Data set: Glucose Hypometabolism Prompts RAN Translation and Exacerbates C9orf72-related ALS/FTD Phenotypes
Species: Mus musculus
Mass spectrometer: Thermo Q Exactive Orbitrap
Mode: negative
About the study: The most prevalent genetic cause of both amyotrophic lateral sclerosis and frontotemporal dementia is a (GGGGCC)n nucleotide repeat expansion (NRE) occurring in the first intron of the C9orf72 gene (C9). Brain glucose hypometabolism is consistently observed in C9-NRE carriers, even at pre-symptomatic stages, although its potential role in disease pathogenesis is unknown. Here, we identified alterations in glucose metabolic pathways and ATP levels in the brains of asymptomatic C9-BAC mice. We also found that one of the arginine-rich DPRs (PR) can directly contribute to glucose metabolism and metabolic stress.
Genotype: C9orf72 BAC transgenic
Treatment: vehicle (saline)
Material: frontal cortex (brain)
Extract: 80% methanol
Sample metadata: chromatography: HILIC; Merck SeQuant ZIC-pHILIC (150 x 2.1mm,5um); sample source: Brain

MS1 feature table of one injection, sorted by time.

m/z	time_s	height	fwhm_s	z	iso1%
328.078	590	1.1e5	14	-	-
118.017	590	1.0e5	8	-	-
268.104	590	9.2e4	7	-	-
346.089	590	9.0e4	16	-	-
212.023	590	8.5e4	10	-	-
125.024	590	8.3e4	53	-	-
155.059	590	7.1e4	10	-	-
112.056	590	3.5e4	24	-	-
262.057	590	3.3e4	6	-	-
367.172	590	3.1e4	8	-	-
280.067	590	2.8e4	6	-	-
176.056	590	2.8e4	10	-	-
213.026	590	2.7e4	38	-	-
95.014	590	2.7e4	19	-	-
141.056	590	2.5e4	12	-	-
271.102	591	1.7e5	12	-	-
122.025	591	1.7e5	11	-	-
293.015	591	8.1e4	10	-	-
135.024	591	7.0e4	4	-	-
83.014	591	6.3e4	24	-	-
294.013	591	6.0e4	12	-	-
200.053	591	6.0e4	15	-	-
128.046	591	4.6e4	34	-	-
112.012	591	4.2e4	23	-	-
162.041	591	4.1e4	23	-	-
360.087	591	3.9e4	21	-	-
184.028	591	3.3e4	10	-	-
257.176	591	3.3e4	26	-	-
100.012	591	3.1e4	19	-	-
259.105	591	2.8e4	6	-	-
438.984	591	2.5e4	10	-	-
328.027	592	1.8e5	15	-	-
323.080	592	1.5e5	8	-	-
166.018	592	1.1e5	22	-	-
135.024	592	1.1e5	7	-	-
72.993	592	8.1e4	92	-	-
159.041	592	5.8e4	10	-	-
125.900	592	5.7e4	16	-	-
322.082	592	5.1e4	6	-	-
166.054	592	5.0e4	22	-	-
369.993	592	4.8e4	13	-	-
305.062	592	4.4e4	11	-	-
139.007	592	4.0e4	18	-	-
139.999	592	3.8e4	24	-	-
181.061	592	3.8e4	23	-	-
209.934	592	3.5e4	13	-	-
154.069	592	3.3e4	8	-	-
154.056	592	3.0e4	11	-	-
259.091	592	3.0e4	11	-	-
424.154	592	2.7e4	7	-	-
118.015	592	2.5e4	33	-	-
128.030	592	2.3e4	19	-	-
157.062	592	2.2e4	17	-	-
187.109	593	1.1e5	11	-	-
100.004	593	1.0e5	187	-	-
116.934	593	9.0e4	117	-	-
134.988	593	8.7e4	13	-	-
307.114	593	8.6e4	22	-	-
305.011	593	5.2e4	11	-	-
393.070	593	4.3e4	9	-	-
277.104	593	4.0e4	15	-	-
118.023	593	3.8e4	33	-	-
223.082	593	3.2e4	21	-	-
330.024	593	3.2e4	11	-	-
140.046	593	2.8e4	21	-	-
172.025	593	2.6e4	11	-	-
191.011	593	2.5e4	18	-	-
135.050	593	2.2e4	17	-	-
138.056	593	2.2e4	16	-	-
192.023	594	2.4e5	34	1	22
238.007	594	5.3e4	21	-	-
150.056	594	3.6e4	75	-	-
128.072	594	2.9e4	6	-	-
168.030	594	2.8e4	12	-	-
109.029	594	2.5e4	20	-	-
309.046	596	2.5e5	11	-	-
334.991	596	2.4e5	11	1	13
239.003	596	2.2e5	11	-	-
326.073	596	7.7e4	10	-	-
144.078	596	5.4e4	10	-	-
315.984	596	4.7e4	11	-	-
99.020	596	3.9e4	35	-	-
335.043	596	3.6e4	7	-	-
158.127	596	3.1e4	16	-	-
295.102	596	3.1e4	11	-	-
365.116	596	2.9e4	10	-	-
129.092	596	2.7e4	30	-	-
143.021	596	2.5e4	16	-	-
236.953	596	2.4e4	15	-	-
217.072	596	2.2e4	10	-	-
316.981	597	1.7e5	13	-	-
309.994	597	8.7e4	11	-	-
310.992	597	7.5e4	9	-	-
333.995	597	6.4e4	11	-	-
279.053	597	5.3e4	7	-	-
202.083	597	4.2e4	13	-	-
288.075	597	4.1e4	7	-	-
271.067	597	4.1e4	5	-	-
194.996	597	2.7e4	6	-	-
284.044	597	2.4e4	18	-	-
155.008	597	2.3e4	18	-	-
386.972	598	2.7e5	9	1	17
114.936	598	1.9e5	159	-	-
232.925	598	1.3e5	11	-	-
173.957	598	1.3e5	17	-	-
182.997	598	1.1e5	17	-	-
174.992	598	8.4e4	25	-	-
120.012	598	7.5e4	21	-	-
154.018	598	5.0e4	10	-	-
394.958	598	4.3e4	10	-	-
272.883	598	4.3e4	9	-	-
311.000	598	3.1e4	6	-	-
336.898	598	3.1e4	10	-	-
460.167	598	2.4e4	5	-	-
389.985	598	2.2e4	6	-	-
194.906	599	1.7e5	15	-	-
122.025	599	1.7e5	11	-	-
174.954	599	8.4e4	18	-	-
281.978	599	7.8e4	9	-	-
300.039	599	7.7e4	24	-	-
390.981	599	7.1e4	16	-	-
365.036	599	6.8e4	19	-	-
200.023	599	5.9e4	15	-	-
223.020	599	5.1e4	11	-	-
243.062	599	3.8e4	10	-	-
236.065	599	3.4e4	9	-	-
132.982	599	3.2e4	16	-	-
472.178	599	3.0e4	6	-	-
171.077	599	3.0e4	25	-	-
207.030	599	2.6e4	15	-	-
163.004	599	2.3e4	12	-	-
232.979	601	3.4e5	15	-	-
124.040	601	3.2e5	106	-	-
437.070	601	2.1e5	7	-	-
108.012	601	1.9e5	11	-	-
419.008	601	1.3e5	7	-	-
381.031	601	1.1e5	13	-	-
364.985	601	8.8e4	10	-	-
496.986	601	8.0e4	7	-	-
147.946	601	7.8e4	49	-	-
154.947	601	7.8e4	18	-	-
167.013	601	7.7e4	7	-	-
140.986	601	7.2e4	23	-	-
120.035	601	6.4e4	105	-	-
442.962	601	5.4e4	10	-	-
440.947	601	4.5e4	7	-	-
119.030	601	4.2e4	30	-	-
382.996	601	3.8e4	10	-	-
435.055	601	3.4e4	5	-	-
195.906	601	3.2e4	9	-	-
158.910	601	3.2e4	18	-	-
310.902	601	2.8e4	9	-	-
321.046	601	2.8e4	6	-	-
362.969	601	2.7e4	7	-	-
328.964	601	2.7e4	5	-	-
234.976	601	2.6e4	9	-	-
250.057	601	2.3e4	5	-	-
95.980	601	2.3e4	10	-	-
276.931	601	2.3e4	10	-	-
208.934	602	3.0e5	17	-	-
99.006	602	2.2e5	23	-	-
383.047	602	2.0e5	15	1	15
161.009	602	1.5e5	21	-	-
587.159	602	1.4e5	7	-	-
210.932	602	1.1e5	17	-	-
401.057	602	1.0e5	13	-	-
477.146	602	8.1e4	10	-	-
226.039	602	7.5e4	11	-	-
286.912	602	5.9e4	11	-	-
376.136	602	5.7e4	10	-	-
89.003	602	4.9e4	17	-	-
130.957	602	3.6e4	15	-	-
229.000	602	2.8e4	17	-	-
265.020	602	2.7e4	6	-	-
119.001	602	2.7e4	36	-	-
233.978	602	2.7e4	15	-	-
218.030	602	2.6e4	13	-	-
227.201	602	2.3e4	11	-	-
235.953	603	2.6e5	18	-	-
228.000	603	1.2e5	22	-	-
191.067	603	1.1e5	13	-	-
125.900	603	1.1e5	15	-	-
325.125	603	9.9e4	8	-	-
313.931	603	7.8e4	15	-	-
320.092	603	7.3e4	10	-	-
377.085	603	6.3e4	8	-	-
397.004	603	5.6e4	5	-	-
160.061	603	4.4e4	25	-	-
345.023	603	4.4e4	6	-	-
116.929	603	4.1e4	18	-	-
179.014	603	4.0e4	30	-	-
134.865	603	3.9e4	15	-	-
313.004	603	3.4e4	29	-	-
88.988	603	2.9e4	35	-	-
218.006	603	2.9e4	25	-	-
245.086	603	2.5e4	8	-	-
375.950	604	2.0e5	5	-	-
299.969	604	1.5e5	6	-	-
313.113	604	1.5e5	12	-	-
152.996	604	1.2e5	10	-	-
